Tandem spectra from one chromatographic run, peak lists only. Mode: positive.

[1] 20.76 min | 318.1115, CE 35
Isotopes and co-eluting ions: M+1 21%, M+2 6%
313.106 ... 100
290.090 ... 72
295.096 ... 64
248.043 ... 39
288.075 ... 21
254.033 ... 21
272.080 ... 19
270.064 ... 17
272.043 ... 15
230.033 ... 12
318.112 ... 10
268.049 ... 9
219.017 ... 9
294.939 ... 8

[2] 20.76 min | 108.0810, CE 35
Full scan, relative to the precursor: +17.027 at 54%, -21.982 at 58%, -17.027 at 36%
108.081 ... 100
81.045 ... 3
74.066 ... 2

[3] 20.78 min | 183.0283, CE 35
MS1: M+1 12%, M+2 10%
155.007 ... 100
136.996 ... 80
178.023 ... 47
160.012 ... 31
154.010 ... 5

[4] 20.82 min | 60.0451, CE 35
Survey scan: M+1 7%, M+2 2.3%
60.045 ... 100
60.064 ... 13

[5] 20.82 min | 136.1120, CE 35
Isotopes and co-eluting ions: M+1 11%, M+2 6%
136.112 ... 100
121.089 ... 1

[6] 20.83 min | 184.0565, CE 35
137.997 ... 100
156.008 ... 98
161.041 ... 59
179.024 ... 40
135.061 ... 38
155.007 ... 37
161.013 ... 35
179.051 ... 33
136.045 ... 33
117.051 ... 32
136.996 ... 30
118.035 ... 26
143.030 ... 17
161.059 ... 15

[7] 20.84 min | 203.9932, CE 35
154.998 ... 100
178.014 ... 76
173.009 ... 34
198.919 ... 16
180.909 ... 15
136.988 ... 11
136.950 ... 10
162.929 ... 9
180.992 ... 9
64.062 ... 6
160.003 ... 6
54.919 ... 5
170.189 ... 5
176.853 ... 5

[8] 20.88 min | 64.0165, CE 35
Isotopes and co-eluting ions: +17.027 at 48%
57.952 ... 100
50.877 ... 99
51.726 ... 96
58.762 ... 89

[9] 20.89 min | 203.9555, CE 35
154.998 ... 100
178.014 ... 59
173.009 ... 24
180.909 ... 19
136.949 ... 12
198.920 ... 12
180.992 ... 10
136.988 ... 8
180.940 ... 7
199.002 ... 6
162.929 ... 6
73.098 ... 6
86.966 ... 6
159.188 ... 5

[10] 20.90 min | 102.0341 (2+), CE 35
60.958 ... 100
97.008 ... 61
79.018 ... 38
56.966 ... 35
88.024 ... 21
74.097 ... 21
74.061 ... 15
120.024 ... 12
76.516 ... 12
67.510 ... 10
58.066 ... 7
90.526 ... 5
72.081 ... 5
78.998 ... 4

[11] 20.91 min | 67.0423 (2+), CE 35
67.042 ... 100
108.408 ... 62
100.951 ... 60
51.247 ... 58
107.887 ... 56
90.821 ... 54
50.251 ... 52

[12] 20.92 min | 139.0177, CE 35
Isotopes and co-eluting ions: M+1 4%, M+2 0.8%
56.966 ... 100
116.002 ... 26
97.992 ... 19
134.013 ... 17
52.982 ... 8
118.898 ... 7
56.901 ... 7
79.047 ... 7

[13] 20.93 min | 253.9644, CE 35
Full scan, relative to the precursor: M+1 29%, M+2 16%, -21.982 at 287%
212.938 ... 100
230.949 ... 89
248.946 ... 30
253.964 ... 15

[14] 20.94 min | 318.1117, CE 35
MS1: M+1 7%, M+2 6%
313.106 ... 100
290.090 ... 80
295.096 ... 60
248.044 ... 42
270.064 ... 23
254.033 ... 21
272.080 ... 20
272.044 ... 15
288.075 ... 14
318.112 ... 12
230.033 ... 9
219.017 ... 7
268.048 ... 5
286.059 ... 5

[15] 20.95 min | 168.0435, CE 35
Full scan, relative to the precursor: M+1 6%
145.028 ... 100
102.022 ... 80
120.033 ... 62
163.038 ... 36
122.012 ... 33
140.022 ... 13
168.043 ... 10
163.020 ... 7
143.049 ... 7
84.012 ... 5
104.002 ... 4

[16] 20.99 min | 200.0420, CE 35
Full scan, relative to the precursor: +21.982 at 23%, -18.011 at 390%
177.026 ... 100
154.010 ... 80
150.977 ... 69
194.987 ... 63
176.951 ... 45
136.000 ... 45
159.016 ... 43
176.980 ... 43
132.966 ... 37
135.992 ... 30
152.974 ... 27
117.981 ... 22
134.012 ... 18
168.987 ... 15

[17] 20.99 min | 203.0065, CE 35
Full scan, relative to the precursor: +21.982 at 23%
128.954 ... 100
179.991 ... 91
198.002 ... 52
197.992 ... 46
100.025 ... 42
174.985 ... 34
156.975 ... 30
118.035 ... 30
179.981 ... 27
161.096 ... 18
144.927 ... 13
156.967 ... 11
156.996 ... 7
180.011 ... 6

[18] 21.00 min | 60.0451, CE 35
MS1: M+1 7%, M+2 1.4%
60.045 ... 100
60.081 ... 1
60.067 ... 1

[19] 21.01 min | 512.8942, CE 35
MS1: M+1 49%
282.935 ... 100
224.769 ... 67
378.002 ... 45
182.215 ... 43
378.447 ... 42
56.976 ... 39
438.661 ... 39
310.910 ... 37
186.081 ... 36
278.321 ... 35

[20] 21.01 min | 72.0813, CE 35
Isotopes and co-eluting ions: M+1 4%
72.081 ... 100
55.055 ... 14
57.058 ... 5
56.050 ... 1

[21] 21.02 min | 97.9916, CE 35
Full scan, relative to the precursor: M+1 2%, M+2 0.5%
56.966 ... 100

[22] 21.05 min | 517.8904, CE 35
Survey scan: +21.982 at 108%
422.898 ... 100
98.094 ... 80
241.008 ... 79
64.890 ... 78
247.006 ... 76
125.015 ... 73
204.761 ... 71
104.933 ... 70

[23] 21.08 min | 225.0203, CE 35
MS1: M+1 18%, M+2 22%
176.025 ... 100
153.009 ... 71
158.015 ... 69
134.999 ... 65
96.081 ... 22
215.813 ... 17
208.181 ... 16
199.042 ... 11
181.031 ... 10
179.005 ... 7
70.066 ... 5
139.123 ... 5
201.963 ... 5
198.971 ... 5

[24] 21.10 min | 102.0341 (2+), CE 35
60.958 ... 100
97.008 ... 89
56.966 ... 39
79.018 ... 36
74.097 ... 30
88.024 ... 30
67.511 ... 20
74.061 ... 20
120.024 ... 13
76.516 ... 12
58.066 ... 12
90.527 ... 7
78.998 ... 7
72.081 ... 6

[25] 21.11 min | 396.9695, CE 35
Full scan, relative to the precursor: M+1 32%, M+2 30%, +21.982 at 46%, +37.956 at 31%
214.268 ... 100
214.255 ... 24
326.886 ... 22
370.898 ... 20
234.016 ... 20
301.975 ... 17
280.901 ... 12
271.786 ... 10
216.005 ... 10
86.968 ... 10
192.990 ... 10
210.999 ... 8
206.256 ... 8
199.209 ... 8

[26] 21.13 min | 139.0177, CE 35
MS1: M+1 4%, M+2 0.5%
56.966 ... 100
116.002 ... 29
97.992 ... 20
134.013 ... 13
66.912 ... 7

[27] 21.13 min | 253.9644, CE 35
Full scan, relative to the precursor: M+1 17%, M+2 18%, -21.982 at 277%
212.938 ... 100
230.949 ... 94
248.947 ... 28
253.965 ... 10

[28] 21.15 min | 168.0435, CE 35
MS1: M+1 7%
145.028 ... 100
102.022 ... 75
120.033 ... 63
163.038 ... 38
122.012 ... 30
140.022 ... 18
168.044 ... 9
163.020 ... 8
84.012 ... 7
143.049 ... 4
122.017 ... 4

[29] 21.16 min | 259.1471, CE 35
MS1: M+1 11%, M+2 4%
212.976 ... 100
235.992 ... 89
212.989 ... 66
230.933 ... 46
236.005 ... 39
219.849 ... 36
209.968 ... 35
230.944 ... 30
219.861 ... 29
248.944 ... 26
230.999 ... 22
217.159 ... 22
212.965 ... 18
140.986 ... 16

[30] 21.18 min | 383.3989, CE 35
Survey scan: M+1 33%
266.957 ... 100
57.083 ... 45
90.897 ... 44
264.924 ... 42
60.893 ... 41
201.050 ... 38
380.307 ... 38
168.218 ... 37
54.972 ... 36
113.015 ... 33

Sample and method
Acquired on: Q Exactive
Time: 48 hours
Latitude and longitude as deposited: 48.15 N, 123.01 W
Method: HILIC positive mode DDA
Dose: 90 nM
Treatment: 13C7,15N-labelled homarine
Material: marine particulate matter on filter
Setting: Puget Sound seawater, 8 m depth, summer
Title: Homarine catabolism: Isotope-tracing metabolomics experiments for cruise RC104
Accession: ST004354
